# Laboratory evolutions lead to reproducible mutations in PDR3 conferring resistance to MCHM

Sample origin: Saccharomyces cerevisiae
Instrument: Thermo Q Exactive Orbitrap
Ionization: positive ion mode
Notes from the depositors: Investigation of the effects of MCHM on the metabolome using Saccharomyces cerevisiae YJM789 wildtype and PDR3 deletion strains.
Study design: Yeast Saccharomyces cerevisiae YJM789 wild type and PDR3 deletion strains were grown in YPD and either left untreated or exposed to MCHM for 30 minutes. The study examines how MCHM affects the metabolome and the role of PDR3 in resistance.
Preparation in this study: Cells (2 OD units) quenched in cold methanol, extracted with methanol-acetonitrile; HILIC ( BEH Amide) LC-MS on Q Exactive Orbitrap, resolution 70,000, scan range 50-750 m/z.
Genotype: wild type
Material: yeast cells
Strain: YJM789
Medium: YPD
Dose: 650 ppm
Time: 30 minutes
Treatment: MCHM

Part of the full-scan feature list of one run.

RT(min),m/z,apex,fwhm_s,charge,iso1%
3.29,101.529,2.3e5,6,-,-
3.29,266.938,2.1e5,11,-,-
3.29,195.032,2.0e5,8,-,-
3.29,236.995,1.8e5,5,-,-
3.30,122.552,6.9e5,10,-,-
3.30,111.036,6.4e5,7,-,-
3.30,436.715,5.7e5,5,2,43
3.30,304.128,4.9e5,4,-,-
3.30,166.028,4.6e5,24,-,-
3.30,125.535,4.5e5,10,-,-
3.30,191.089,4.1e5,10,-,-
3.30,260.011,3.6e5,22,-,-
3.30,260.675,3.2e5,7,-,-
3.30,129.979,3.2e5,10,-,-
3.30,111.043,3.0e5,6,-,-
3.30,126.542,2.6e5,9,-,-
3.30,179.003,2.5e5,10,-,-
3.30,114.027,2.4e5,11,-,-
3.30,170.575,2.4e5,10,-,-
3.30,358.513,2.3e5,4,-,-
3.30,242.956,2.3e5,4,-,-
3.30,176.084,2.0e5,13,-,-
3.30,156.578,1.8e5,11,-,-
3.30,172.485,1.8e5,8,-,-
3.30,154.014,1.7e5,6,-,-
3.30,205.025,1.7e5,42,-,-
3.30,237.176,1.5e5,4,-,-
3.30,166.991,1.5e5,29,-,-
3.31,291.479,2.0e6,6,3,45
3.31,130.509,1.5e6,19,-,-
3.31,73.532,6.9e5,7,-,-
3.31,193.974,5.0e5,41,-,-
3.31,112.036,4.7e5,11,-,-
3.31,739.357,3.4e5,4,3,149
3.31,132.066,2.5e5,12,-,-
3.31,301.951,2.5e5,14,-,-
3.31,112.538,1.7e5,10,-,-
3.31,129.103,1.6e5,14,-,-
3.33,310.155,7.8e5,6,-,-
3.33,112.520,4.7e5,9,-,-
3.33,248.995,4.4e5,19,-,-
3.33,564.507,2.4e5,3,-,-
3.33,479.580,2.2e5,5,3,92
3.33,201.645,1.5e5,5,-,-
3.34,353.193,5.2e5,4,-,-
3.34,390.173,3.8e5,4,-,-
3.34,568.616,2.7e5,4,-,-
3.34,464.728,2.4e5,5,-,-
3.34,353.527,1.6e5,3,-,-
3.35,331.518,3.0e5,6,-,-
3.35,557.249,2.6e5,3,-,-
3.35,187.642,2.2e5,6,-,-
3.35,453.554,2.1e5,4,-,-
3.35,188.979,1.4e5,13,-,-
3.35,124.042,1.2e5,27,-,-
3.37,243.151,1.1e6,6,-,-
3.37,90.508,1.0e6,13,-,-
3.37,357.513,9.0e5,4,3,47
3.37,730.014,5.3e5,4,3,84
3.37,496.773,2.7e5,3,-,-
3.37,480.908,2.6e5,4,-,-
3.37,348.837,1.0e5,3,-,-
3.38,329.834,1.0e6,6,3,48
3.38,473.236,5.1e5,4,-,-
3.38,242.617,4.5e5,6,-,-
3.38,162.437,4.4e5,6,-,-
3.38,365.696,3.2e5,4,-,-
3.38,358.524,3.0e5,5,-,-
3.38,125.038,1.3e5,32,-,-
3.39,244.133,8.4e5,4,-,-
3.39,166.114,7.8e5,6,-,-
3.39,328.174,6.2e5,4,3,39
3.39,129.595,3.5e5,6,-,-
3.39,315.486,3.3e5,6,-,-
3.39,283.152,2.6e5,47,-,-
3.39,259.146,2.3e5,5,-,-
3.39,235.627,2.0e5,3,-,-
3.39,110.026,1.4e5,7,-,-
3.41,152.111,1.3e6,6,2,12
3.41,138.108,1.2e6,5,-,-
3.41,306.155,3.8e5,5,3,51
3.41,216.632,2.6e5,5,-,-
3.41,118.526,1.4e5,36,-,-
3.41,275.208,1.2e5,3,-,-
3.41,157.989,1.1e5,26,-,-
3.42,73.532,5.8e5,4,-,-
3.42,202.629,2.6e5,5,-,-
3.42,322.149,2.0e5,4,-,-
3.42,362.844,1.7e5,6,-,-
3.42,173.626,1.5e5,6,-,-
3.42,449.541,1.5e5,3,-,-
3.42,193.504,1.4e5,10,-,-
3.43,153.994,8.3e4,5,-,-
3.45,132.035,4.9e5,24,-,-
3.45,408.188,3.3e5,3,-,-
3.45,407.937,2.7e5,6,-,-
3.45,180.622,1.6e5,4,-,-
3.45,543.580,1.5e5,5,-,-
3.45,188.632,1.4e5,6,-,-
3.45,166.617,1.3e5,6,-,-
3.45,185.104,1.2e5,6,-,-
3.45,83.065,1.1e5,6,-,-
3.45,315.977,9.6e4,5,-,-
3.45,91.525,9.5e4,8,-,-
3.46,82.023,9.7e5,5,-,-
3.46,144.043,1.2e5,29,-,-
3.47,173.030,2.4e5,38,-,-
3.47,253.141,2.2e5,39,-,-
3.47,271.812,2.1e5,3,-,-
3.47,377.511,1.8e5,3,-,-
3.47,407.214,1.7e5,3,-,-
3.47,202.510,1.4e5,24,-,-
3.47,260.124,1.4e5,5,-,-
3.47,170.985,9.9e4,10,-,-
3.47,183.993,8.6e4,6,-,-
3.49,234.178,2.3e5,47,-,-
3.49,276.897,1.5e5,31,-,-
3.49,279.007,1.3e5,32,-,-
3.49,191.978,1.1e5,12,-,-
3.49,217.003,1.1e5,30,-,-
3.49,304.175,9.7e4,9,-,-
3.49,103.956,9.6e4,13,-,-
3.49,184.990,7.7e4,6,-,-
3.50,341.150,2.1e5,3,-,-
3.50,176.014,1.7e5,37,-,-
3.50,237.981,1.6e5,34,-,-
3.50,604.559,1.3e5,6,2,109
3.50,139.963,9.6e4,13,-,-
3.50,227.128,8.6e4,6,-,-
3.51,122.543,2.5e5,20,-,-
3.51,604.811,2.1e5,7,-,-
3.51,336.168,1.8e5,3,-,-
3.51,279.954,1.2e5,29,-,-
3.51,141.051,1.2e5,18,-,-
3.51,341.266,8.8e4,6,-,-
3.53,145.035,4.4e5,38,-,-
3.53,61.042,3.6e5,6,-,-
3.53,255.461,2.0e5,7,-,-
3.53,194.022,1.1e5,33,-,-
3.53,212.149,9.5e4,6,-,-
3.53,180.022,9.3e4,11,-,-
3.53,178.562,8.0e4,3,-,-
3.54,608.559,3.8e5,7,2,68
3.54,90.009,3.5e5,27,-,-
3.54,489.730,2.7e5,12,2,49
3.54,262.173,2.6e5,62,-,-
3.54,122.544,1.7e5,7,-,-
3.54,259.154,1.4e5,40,-,-
3.54,285.958,1.2e5,16,-,-
3.54,115.087,8.4e4,7,-,-
3.55,608.810,2.7e5,10,-,-
3.55,489.981,2.3e5,11,-,-
3.55,84.045,1.3e5,42,-,-
3.55,122.082,1.2e5,39,-,-
3.55,127.039,1.1e5,31,-,-
3.55,110.009,1.1e5,12,-,-
3.55,151.039,8.7e4,10,-,-
3.57,199.030,1.1e6,64,-,-
3.57,548.752,1.9e5,6,2,81
3.57,238.928,1.5e5,35,-,-
3.57,100.076,1.3e5,7,-,-
3.58,213.149,5.6e5,74,-,-
3.58,83.072,1.8e5,14,-,-
3.58,237.990,1.6e5,38,-,-
3.58,418.886,1.3e5,6,-,-
3.58,612.556,1.2e5,6,-,-
3.58,120.025,1.1e5,5,-,-
3.58,255.157,1.0e5,18,-,-
3.59,102.039,2.1e5,6,-,-
3.59,652.637,1.2e5,9,-,-
3.61,160.181,1.6e5,10,-,-
3.61,612.808,1.5e5,6,-,-
3.61,225.016,1.3e5,34,-,-
3.61,99.081,1.2e5,38,-,-
3.62,146.165,1.4e6,8,1,8
3.62,129.139,3.2e5,7,-,-
3.62,549.003,2.2e5,6,-,-
3.62,170.470,1.4e5,27,-,-
3.62,161.003,1.4e5,32,-,-
3.62,110.026,1.2e5,25,-,-
3.62,79.516,1.0e5,8,-,-
3.62,170.981,9.6e4,28,-,-
3.62,275.185,9.3e4,8,-,-
3.62,176.083,7.8e4,14,-,-
3.63,73.587,8.1e5,8,-,-
3.63,115.076,6.4e5,136,-,-
3.63,94.100,2.3e5,8,-,-
3.63,168.484,1.8e5,30,-,-
3.63,652.972,1.1e5,12,-,-
3.63,265.975,1.1e5,25,-,-
3.63,225.988,1.1e5,26,-,-
3.63,116.015,9.7e4,7,-,-
3.65,274.274,8.4e4,6,-,-
3.66,369.926,3.9e5,6,2,35
3.66,370.177,2.9e5,7,-,-
3.66,492.899,1.7e5,6,-,-
3.66,274.450,1.4e5,24,-,-
3.66,147.971,1.2e5,18,-,-
3.66,243.159,1.1e5,47,-,-
3.66,199.133,1.1e5,39,-,-
